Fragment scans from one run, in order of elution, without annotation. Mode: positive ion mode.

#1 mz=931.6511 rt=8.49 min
|peak_mz|abundance|
|-----|-----|
|323.0317|1.000|
|928.4571|0.656|
|305.0239|0.653|
|929.4565|0.609|
|871.4059|0.588|
|259.0305|0.450|
|277.0397|0.397|
|287.0247|0.374|
|756.3541|0.340|
|324.0433|0.310|
|699.3063|0.305|
|872.4207|0.286|
|757.3514|0.274|
|644.2462|0.269|
|759.3148|0.231|
|647.2242|0.207|
|869.4521|0.202|
|868.4509|0.197|
|587.2081|0.195|
|501.1891|0.190|
|819.3193|0.182|
|475.1145|0.172|
|760.3204|0.168|
|811.4134|0.158|
|215.0528|0.151|
|873.4229|0.146|
|260.0400|0.140|
|213.0359|0.138|

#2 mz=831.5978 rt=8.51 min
|peak_mz|abundance|
|-----|-----|
|719.2945|1.000|
|607.1943|0.716|
|720.2886|0.418|
|589.1776|0.278|
|547.2786|0.219|
|645.2488|0.208|
|663.2349|0.196|
|608.1920|0.190|
|827.3979|0.169|
|496.0861|0.164|
|487.1826|0.161|
|435.0935|0.158|
|226.9003|0.149|
|421.0320|0.143|
|664.2534|0.143|
|268.0232|0.140|
|335.1436|0.137|
|495.1042|0.134|
|497.1155|0.132|
|485.1518|0.123|
|609.1985|0.123|
|533.1229|0.111|
|721.3073|0.105|
|829.3962|0.099|
|267.0201|0.094|
|828.4168|0.094|
|534.1547|0.088|
|646.2252|0.088|

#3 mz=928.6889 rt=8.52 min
|peak_mz|abundance|
|-----|-----|
|323.0315|1.000|
|871.4052|0.489|
|259.0356|0.351|
|868.4413|0.349|
|699.3069|0.306|
|305.0279|0.303|
|644.2502|0.293|
|926.4414|0.275|
|756.3464|0.267|
|869.4438|0.260|
|759.3145|0.229|
|872.4067|0.222|
|587.2083|0.213|
|645.2473|0.208|
|700.3109|0.191|
|819.3182|0.185|
|647.2205|0.183|
|362.0692|0.178|
|475.1083|0.171|
|532.1523|0.168|
|231.0398|0.165|
|812.3926|0.161|
|277.0405|0.158|
|757.3567|0.155|
|816.3507|0.153|
|287.0194|0.147|
|501.2025|0.145|
|527.2144|0.145|

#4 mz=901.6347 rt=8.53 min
|peak_mz|abundance|
|-----|-----|
|899.4442|1.000|
|831.3771|0.965|
|897.4500|0.807|
|832.3812|0.690|
|899.7328|0.579|
|898.4614|0.552|
|835.1482|0.297|
|782.7288|0.276|
|740.2397|0.269|
|744.0945|0.269|
|900.0623|0.214|
|898.9476|0.200|
|834.4366|0.172|

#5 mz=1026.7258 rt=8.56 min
|peak_mz|abundance|
|-----|-----|
|418.0793|1.000|
|354.0808|0.893|
|372.0854|0.864|
|854.3672|0.751|
|344.0877|0.551|
|967.4440|0.541|
|794.3550|0.512|
|966.4549|0.507|
|682.2585|0.439|
|308.0907|0.410|
|906.4593|0.410|
|907.4624|0.400|
|802.3503|0.381|
|326.0914|0.356|
|400.0826|0.346|
|683.2576|0.346|
|280.1013|0.322|
|745.3010|0.322|
|336.0714|0.317|
|570.1424|0.317|
|382.0570|0.312|
|215.0485|0.263|
|327.1151|0.263|
|328.1003|0.263|
|150.0900|0.244|
|697.2859|0.239|
|284.0755|0.229|
|574.7357|0.229|

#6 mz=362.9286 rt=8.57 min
|peak_mz|abundance|
|-----|-----|
|158.9224|1.000|

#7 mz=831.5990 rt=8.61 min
|peak_mz|abundance|
|-----|-----|
|719.1719|1.000|
|226.8603|0.669|
|547.1893|0.605|
|158.9017|0.522|
|352.7623|0.484|
|607.1025|0.452|
|150.0687|0.446|
|216.8354|0.376|
|362.7751|0.350|
|496.0185|0.350|
|645.1406|0.350|
|264.9642|0.344|
|720.1774|0.338|
|533.0447|0.331|
|246.9502|0.261|
|767.6310|0.248|
|389.0752|0.242|
|773.2645|0.242|
|420.7158|0.229|
|661.1791|0.229|
|609.1042|0.223|
|218.8323|0.217|
|407.1542|0.204|
|608.1042|0.197|
|590.1278|0.191|
|721.1863|0.191|
|589.0911|0.178|
|664.1326|0.172|

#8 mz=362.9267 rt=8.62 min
|peak_mz|abundance|
|-----|-----|
|158.9057|1.000|
|226.8606|0.317|

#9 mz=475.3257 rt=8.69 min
|peak_mz|abundance|
|-----|-----|
|475.3245|1.000|
|473.3497|0.045|

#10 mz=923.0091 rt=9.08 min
|peak_mz|abundance|
|-----|-----|
|677.9785|1.000|
|789.9944|0.648|
|923.0112|0.613|
|250.9131|0.430|
|454.9398|0.408|
|433.9410|0.359|
|676.5261|0.324|
|575.2924|0.317|
|175.9838|0.303|
|546.9371|0.275|
|678.9690|0.275|
|565.9662|0.268|
|319.9377|0.254|
|321.9294|0.232|
|675.9708|0.211|

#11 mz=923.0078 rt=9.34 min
|peak_mz|abundance|
|-----|-----|
|923.0114|1.000|
|565.9684|0.769|
|789.9906|0.653|
|657.9661|0.456|
|677.9648|0.286|
|578.3563|0.279|
|655.9623|0.279|
|460.9845|0.272|
|413.9406|0.259|
|808.0009|0.245|
|433.9490|0.224|
|441.9920|0.190|
|341.9362|0.184|
|247.9372|0.170|

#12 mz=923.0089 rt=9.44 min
|peak_mz|abundance|
|-----|-----|
|923.0201|1.000|
|789.9843|0.441|
|321.9372|0.342|
|677.9798|0.315|
|565.9479|0.266|
|453.9583|0.248|
|545.9605|0.189|
|566.9852|0.153|
|291.9315|0.149|
|236.9632|0.140|
|680.0969|0.140|
|790.9969|0.131|
|299.9376|0.113|

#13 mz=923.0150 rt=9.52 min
|peak_mz|abundance|
|-----|-----|
|789.9878|1.000|
|923.0151|0.654|
|677.9822|0.542|
|566.9474|0.397|
|565.9592|0.299|
|433.9384|0.187|
|675.9981|0.187|
|339.9468|0.173|
|453.9560|0.131|
|545.9493|0.126|
|657.9880|0.122|
|319.9509|0.117|
|321.9299|0.117|
|678.9773|0.117|

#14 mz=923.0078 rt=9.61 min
|peak_mz|abundance|
|-----|-----|
|677.9826|1.000|
|321.9318|0.580|
|789.9897|0.532|
|563.9587|0.426|
|319.9277|0.405|
|678.9577|0.287|
|565.9636|0.280|
|659.9686|0.266|
|566.9723|0.238|
|453.9523|0.231|
|433.9311|0.203|
|791.0252|0.189|

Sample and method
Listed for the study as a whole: unidentified soil organisms, unidentified plant colonizing microorganisms
Acquired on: micrOTOF-Q II
Preparation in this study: Swabs soaked in ethyl acetate used to sample plant surfaces and soil; extracts analysed by LC-MS on a micrOTOF-Q II.
Sample: material: leaf swab; extract: ethyl acetate
Project: Tomato Plant 3D Swabs with controls
Keywords: plants, microbiome, soil
MassIVE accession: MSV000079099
